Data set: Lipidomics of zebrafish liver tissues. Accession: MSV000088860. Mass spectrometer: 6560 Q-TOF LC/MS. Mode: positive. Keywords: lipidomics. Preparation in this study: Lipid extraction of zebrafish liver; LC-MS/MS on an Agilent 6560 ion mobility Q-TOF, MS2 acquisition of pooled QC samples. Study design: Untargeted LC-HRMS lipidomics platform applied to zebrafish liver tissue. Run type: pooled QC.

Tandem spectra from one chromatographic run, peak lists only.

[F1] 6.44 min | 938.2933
MZ,I(rel)
429.087,100
856.581,94
371.101,57
938.281,45
355.070,36
237.077,24
445.121,24
889.234,20
503.108,18
356.068,15
313.267,14
221.079,14
903.244,12
579.083,11
297.082,10
873.203,10
832.579,8
890.233,7

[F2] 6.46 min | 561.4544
MZ,I(rel)
561.448,100
175.034,14
291.161,7
527.902,4
282.285,3
454.284,2

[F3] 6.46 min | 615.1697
MZ,I(rel)
358.069,100
222.086,79
359.066,66
360.066,56
73.047,49
357.067,40
89.059,34
268.998,33
355.069,26
148.065,25
223.081,25
418.030,21
270.000,19
151.040,19
283.042,18
224.080,17
405.992,17
107.083,16

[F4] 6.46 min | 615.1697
MZ,I(rel)
615.176,100
358.068,38
359.064,15
357.068,13
356.071,11
223.079,11
360.062,9
269.995,8
416.258,7
183.105,7
365.171,5
281.046,5
268.995,4
298.083,4
291.197,4
419.033,3
415.250,3
229.219,3

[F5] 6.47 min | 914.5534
MZ,I(rel)
856.582,100
914.543,57
832.582,28
673.514,23
857.576,22
756.543,12
373.096,11
285.045,10
829.546,9
839.541,8
549.018,8
87.099,6
797.501,4
796.216,4

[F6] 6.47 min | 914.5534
MZ,I(rel)
832.575,100
857.581,73
856.586,65
837.230,46
797.514,38
267.998,35
184.075,25
373.097,21
372.131,18
371.103,16
300.080,15
858.285,14
772.484,10
569.072,6

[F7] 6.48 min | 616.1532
MZ,I(rel)
357.068,100
359.067,68
358.068,65
361.064,48
417.042,42
221.087,37
281.053,36
360.060,33
270.999,32
327.196,30
227.077,29
419.028,28
211.023,27
345.007,26
598.491,24
148.072,23
207.029,20
493.050,19

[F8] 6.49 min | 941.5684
MZ,I(rel)
941.562,100
432.087,22
870.710,19
315.105,15
841.525,14
356.069,13
859.590,13
856.592,12
448.111,12
783.557,11
507.108,5

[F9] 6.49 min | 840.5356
MZ,I(rel)
782.565,100
723.491,45
783.571,20
599.495,17
781.517,16
184.071,15
146.980,14
758.558,9
824.536,9
164.007,9
81.068,8
825.075,6
699.526,5
699.486,5
697.478,4
185.072,4
577.536,4
600.500,4

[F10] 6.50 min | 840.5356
MZ,I(rel)
840.535,100
782.569,17
824.557,17
599.495,10
723.494,6
758.555,3
783.574,2
781.523,2

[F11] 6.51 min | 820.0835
MZ,I(rel)
782.567,100
184.073,97
783.570,57
723.492,50
146.982,37
784.569,26
673.520,24
797.509,22
599.499,19
86.098,19
761.588,18
762.589,13
577.520,13
678.551,13
185.076,12
186.076,11
674.518,11
798.509,7

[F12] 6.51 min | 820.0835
MZ,I(rel)
782.567,100
783.570,57
761.587,39
784.571,10
762.593,10
797.507,8
723.494,8
146.981,7
659.587,6
674.518,5
673.519,5
651.531,5
797.565,4
808.580,4
184.071,4
678.557,3
760.578,3
798.515,3

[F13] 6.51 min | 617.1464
MZ,I(rel)
617.140,100
73.064,18
358.073,14
91.066,11
359.062,10
270.990,6
420.044,5
147.067,5

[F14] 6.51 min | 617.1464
MZ,I(rel)
617.140,100
71.086,23
460.282,16
329.203,9
459.279,8
358.071,7
359.060,7
360.061,6
362.060,4
415.256,4
223.077,4
359.884,2

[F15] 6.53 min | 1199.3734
MZ,I(rel)
782.569,100
856.578,65
783.577,48
537.395,45
784.567,31
857.581,19
685.434,17
797.503,16
723.489,12
848.624,8
774.589,8
599.495,7
782.684,6
1197.784,5
882.596,4

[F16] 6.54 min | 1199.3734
MZ,I(rel)
537.394,100
782.570,79
857.590,45
1199.363,42
783.571,42
856.581,37
599.505,7
578.518,6

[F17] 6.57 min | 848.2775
MZ,I(rel)
184.073,100
371.100,77
355.069,76
429.086,63
282.049,23
445.116,22
223.063,22
73.047,21
342.016,20
221.086,19
356.073,19
86.094,18
430.084,15
281.051,12
446.118,12
105.068,12
268.005,8
133.085,7

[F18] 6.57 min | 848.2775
MZ,I(rel)
371.103,100
445.120,66
429.092,64
184.071,60
355.070,44
848.274,43
519.139,30
446.117,18
281.051,14
222.937,13
341.021,12
223.060,10
196.068,10
297.077,10
372.094,9
789.473,9
282.046,7
838.520,6

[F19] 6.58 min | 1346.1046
MZ,I(rel)
782.568,100
665.465,15
783.577,14
664.458,10
146.982,10
723.491,7
666.460,6
599.495,4

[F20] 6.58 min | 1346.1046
MZ,I(rel)
782.568,100
783.565,23
665.461,17
242.102,11
832.584,6
664.451,5
429.085,4
783.283,3

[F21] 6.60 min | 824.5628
MZ,I(rel)
824.561,100
184.073,57
765.482,33
167.980,9
162.952,8
641.546,8
196.074,7
759.554,7
99.060,7
435.327,6
64.978,5
766.472,5
625.517,5
766.544,4
809.575,4
191.182,4
772.074,4
626.516,2

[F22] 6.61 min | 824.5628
MZ,I(rel)
824.557,100
184.073,46
311.144,17
765.477,15
809.588,11
782.565,9
162.955,9
301.171,8
554.311,6
535.964,5
109.098,5
641.554,4
810.592,2

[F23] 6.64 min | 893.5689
MZ,I(rel)
893.562,100
808.585,30
373.097,12
429.082,11
764.519,11
443.100,10
459.246,9
231.124,9
836.601,8
447.110,7
223.077,5
357.056,5
856.583,5
888.507,4

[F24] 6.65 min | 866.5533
MZ,I(rel)
808.582,100
866.542,56
782.566,49
784.569,35
281.054,28
184.070,19
809.588,16
603.528,14
571.398,14
525.311,12
625.519,11
783.569,10
174.124,9
749.500,9
806.564,9
395.190,8
723.486,7
609.345,6

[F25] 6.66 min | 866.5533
MZ,I(rel)
866.546,100
784.569,35
808.580,34
357.050,20
107.963,14
782.570,12
789.131,10
759.562,6
812.518,5
573.527,5
239.074,5
749.513,4

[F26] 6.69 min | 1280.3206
MZ,I(rel)
355.071,100
429.089,76
503.103,39
371.100,34
75.054,30
147.064,27
801.188,25
281.051,25
445.121,22
579.103,22
400.983,17
505.080,16
918.256,15
563.068,14
911.873,14
356.069,13
1178.459,12
416.015,11

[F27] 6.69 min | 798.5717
MZ,I(rel)
798.573,100
755.498,84
146.981,68
164.007,59
184.074,45
739.542,26
657.559,16
186.076,15
105.001,14
80.974,13
783.567,13
279.086,13
407.323,11
657.512,10
83.087,9
739.618,9
593.543,8
615.509,7

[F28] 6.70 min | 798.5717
MZ,I(rel)
755.492,100
487.223,83
615.520,54
422.334,34
782.564,31
702.866,25
559.387,19
618.581,18
763.591,15
756.500,11
635.534,11

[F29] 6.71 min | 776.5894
MZ,I(rel)
385.273,100
184.071,90
185.076,23
392.292,22
508.281,17
635.540,14
307.297,14
223.067,10
551.319,10
383.365,9
67.053,9
186.076,7
201.163,6
386.279,5
79.055,5
210.108,4
758.550,4
312.327,4

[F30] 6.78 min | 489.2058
MZ,I(rel)
489.199,100
453.266,11
210.120,9
447.383,8
391.279,6
165.160,4

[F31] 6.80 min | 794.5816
MZ,I(rel)
653.545,100
184.071,26
654.551,17
387.287,15
631.563,13
86.095,13
185.128,13
109.100,13
164.005,10
183.111,10
93.072,9
356.298,8
250.254,8
653.714,7
367.318,7
348.254,7
120.966,6
297.251,6

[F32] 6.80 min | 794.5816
MZ,I(rel)
794.578,100
653.550,50
86.095,16
155.102,11
120.966,11
164.010,7
509.286,7
654.561,6
777.606,5
270.320,4
282.052,3
496.400,2

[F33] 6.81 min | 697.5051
MZ,I(rel)
615.496,100
104.994,19
75.052,12
359.250,8
325.211,7
616.498,4
386.961,3

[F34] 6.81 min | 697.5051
MZ,I(rel)
615.495,100
616.501,11
104.992,11
353.308,9
350.997,8
615.641,7
636.898,7
249.160,6
111.080,4
391.936,4
638.119,3
567.268,3
680.445,3

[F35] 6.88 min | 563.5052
MZ,I(rel)
563.497,100
237.111,33
239.126,23
274.226,17
311.191,16
181.051,16
547.411,15
215.178,14
545.550,11
528.517,11
313.270,10
507.408,9
73.047,8
357.348,7
379.212,4

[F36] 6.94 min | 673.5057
MZ,I(rel)
591.497,100
104.992,32
655.285,10
279.231,9
592.497,8
313.272,7
273.180,6
125.134,5
591.634,4

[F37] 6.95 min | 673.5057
MZ,I(rel)
591.497,100
104.992,17
111.043,14
592.498,13
267.123,6
147.113,6
565.462,6
591.835,6
309.269,6
551.345,4

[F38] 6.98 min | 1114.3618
MZ,I(rel)
355.068,100
445.117,55
341.017,42
429.088,34
281.054,22
810.602,18
431.086,16
490.056,15
253.980,15
503.110,14
341.303,13
221.086,12
267.998,10
432.083,9
297.075,8
1112.583,6
594.148,6
366.653,5

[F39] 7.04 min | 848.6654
MZ,I(rel)
848.662,100
790.616,15
415.837,7
204.937,7
763.496,6
830.696,5

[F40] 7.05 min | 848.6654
MZ,I(rel)
848.659,100
714.684,10
438.353,8
523.481,4

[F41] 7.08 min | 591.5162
MZ,I(rel)
107.051,100
447.186,59
378.329,49

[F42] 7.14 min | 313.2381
MZ,I(rel)
313.235,100
81.068,10
123.116,4
83.086,4
249.176,4
109.103,2
207.034,1

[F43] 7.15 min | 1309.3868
MZ,I(rel)
371.102,100
429.090,75
221.084,63
207.029,61
356.068,52
372.103,44
355.071,43
503.102,43
237.080,41
73.045,33
281.049,23
504.109,23
446.119,23
772.080,23
60.056,17
687.063,17
401.211,15
681.195,14

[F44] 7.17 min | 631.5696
MZ,I(rel)
84.087,100
195.097,95
101.060,78
147.066,76
455.315,71
100.111,70
97.100,50
97.075,48
325.236,38

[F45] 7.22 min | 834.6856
MZ,I(rel)
834.676,100
184.075,16
127.107,13
89.060,12
261.182,11
130.157,10
429.080,9
357.064,9
267.174,8
95.084,8
589.478,6
521.451,5
241.200,5
355.071,5
672.661,5
133.080,5
818.625,5
341.019,4

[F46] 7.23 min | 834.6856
MZ,I(rel)
834.686,100
691.215,12
251.198,11
97.063,9
205.196,9
213.164,6
569.440,6
429.081,5
357.070,3
355.070,3
184.071,3
356.230,2

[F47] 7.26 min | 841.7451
MZ,I(rel)
355.069,100
281.049,69
341.017,43
429.088,39
223.064,34
184.073,32
371.100,28
297.082,23
356.069,23
372.103,22
266.996,20
445.118,16
430.085,15
207.032,14
222.082,14
357.067,11
75.025,11
446.120,11

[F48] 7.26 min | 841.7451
MZ,I(rel)
371.101,100
355.070,61
429.088,57
281.051,32
445.123,29
184.074,25
356.070,25
372.103,23
223.063,23
446.122,21
297.085,19
577.122,12
503.104,10
266.998,9
383.367,8
341.021,6
298.083,6
520.142,6

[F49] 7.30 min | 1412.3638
MZ,I(rel)
355.069,100
429.089,77
357.066,48
281.051,47
371.100,44
341.019,33
356.063,24
447.119,23
283.045,21
445.117,21
358.063,21
430.088,21
503.113,19
727.125,18
121.050,13
505.085,12
372.097,10
653.121,5

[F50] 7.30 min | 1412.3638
MZ,I(rel)
371.100,100
429.086,35
328.968,24
519.132,21
504.109,21
651.142,19
208.034,17
474.999,16
281.050,15
415.036,15
490.048,14
341.019,13
433.081,10
815.238,9
580.109,9
74.097,6
356.086,5
355.069,5

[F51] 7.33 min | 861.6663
MZ,I(rel)
861.661,100
184.073,34
283.225,20
306.211,14
550.488,13
597.489,11
401.984,11
576.515,9
567.426,8
575.493,7
294.235,6

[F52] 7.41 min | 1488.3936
MZ,I(rel)
371.102,100
372.102,87
357.073,81
355.070,62
429.090,60
109.101,55
221.082,45
266.999,44
73.046,41
505.107,38
594.148,37
281.048,36
341.018,34
448.112,27
504.102,27
431.082,22
506.100,22
284.046,17

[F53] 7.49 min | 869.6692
MZ,I(rel)
184.072,100
262.226,50
613.476,43
851.746,40
579.484,25
597.471,24
93.069,22
73.047,8
587.408,7

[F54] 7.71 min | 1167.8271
MZ,I(rel)
355.071,100
73.045,39
429.091,33
445.119,25
447.110,15
430.091,14
341.019,14
580.116,12
416.037,11
222.091,10
371.102,9
446.125,9
296.109,9
579.106,8
281.052,6
443.147,5

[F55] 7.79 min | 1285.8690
MZ,I(rel)
371.101,100
355.071,98
429.089,87
281.052,79
445.120,64
341.018,48
221.083,27
430.091,25
372.102,24
356.072,22
357.063,20
503.108,16
369.124,15
223.064,12
297.084,11
224.067,11
563.072,9
446.114,9

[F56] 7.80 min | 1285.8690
MZ,I(rel)
371.102,100
445.122,54
355.070,34
429.088,30
372.100,19
281.053,14
221.084,13
223.064,11
504.111,10
356.073,10
297.081,10
503.104,9
369.121,9
446.123,8
447.117,8
430.090,8
266.997,6
267.998,6

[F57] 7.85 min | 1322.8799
MZ,I(rel)
355.069,100
371.101,81
429.087,60
445.119,49
281.049,40
341.016,24
221.083,20
446.119,16
356.067,15
372.101,14
223.063,12
282.049,11
357.071,10
430.088,10
147.068,9
224.061,9
73.047,8
413.058,8

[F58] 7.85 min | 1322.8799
MZ,I(rel)
371.101,100
355.069,67
445.118,44
429.088,26
372.098,18
281.049,15
356.069,15
503.099,13
519.133,12
446.121,10
341.015,9
369.122,8
504.106,7
223.059,6
221.084,6
295.101,6
282.047,6
520.137,6

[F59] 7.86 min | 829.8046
MZ,I(rel)
570.548,100
523.473,35
571.553,17
571.588,8
85.101,7
299.260,7
523.838,6
503.459,6
524.478,5
225.219,5
569.542,4
571.929,3

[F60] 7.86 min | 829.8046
MZ,I(rel)
570.548,100
829.801,90
523.475,41
571.552,26
524.484,8

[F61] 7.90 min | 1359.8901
MZ,I(rel)
371.101,100
355.070,87
429.089,50
281.048,48
341.015,43
445.120,36
504.105,35
503.109,33
356.069,31
221.085,26
73.048,23
430.087,19
712.115,17
207.032,14
372.105,11
431.083,9
355.223,9
223.062,8

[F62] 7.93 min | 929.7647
MZ,I(rel)
929.757,100
426.857,23
419.312,18
912.804,15
105.070,15
601.506,14
369.335,12
604.527,9
602.523,8
630.543,7

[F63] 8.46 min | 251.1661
MZ,I(rel)
223.976,100
233.080,12
149.078,5
196.965,4

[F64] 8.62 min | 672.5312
MZ,I(rel)
89.060,100
85.099,37
177.111,25
87.043,17
491.391,13
175.113,10
459.285,10
95.087,9
672.529,7
399.254,7
413.289,5
418.371,4

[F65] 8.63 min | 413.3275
MZ,I(rel)
413.321,100
395.343,11
161.100,5
267.123,5

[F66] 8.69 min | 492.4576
MZ,I(rel)
107.048,100
474.803,19
135.081,15
205.122,13
149.131,9
73.063,8
451.110,5

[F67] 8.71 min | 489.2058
MZ,I(rel)
489.203,100
163.037,51
291.178,37
147.067,24
231.090,21
165.054,16
472.281,11
97.098,7

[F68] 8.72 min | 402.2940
MZ,I(rel)
402.290,100
175.112,22
139.000,17
76.076,16
129.018,11
185.080,8
131.070,8
211.134,6
332.086,6

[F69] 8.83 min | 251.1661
MZ,I(rel)
223.976,100
196.966,16
224.975,5
105.069,5
223.123,4
237.111,4
233.125,3

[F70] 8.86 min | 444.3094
MZ,I(rel)
429.085,100
341.015,38

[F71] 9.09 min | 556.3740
MZ,I(rel)
183.102,100
133.085,72
155.070,57
157.087,38
371.227,37
371.100,36
85.068,35
247.150,29
201.111,28
97.026,23
283.180,19
125.057,17
81.067,17
539.428,14
283.149,14
520.276,12
203.130,10
372.238,8

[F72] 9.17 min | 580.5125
MZ,I(rel)
89.060,100
401.227,35
247.166,31
85.027,28
133.087,26
229.160,15
191.103,14
563.541,14
450.271,11
364.110,11
517.460,6

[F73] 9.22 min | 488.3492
MZ,I(rel)
151.094,100
293.175,96
165.055,60
101.059,35

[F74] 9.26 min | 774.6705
MZ,I(rel)
76.075,100
91.057,18
207.029,13
696.523,7
691.708,6
356.074,5
328.214,5
493.223,3
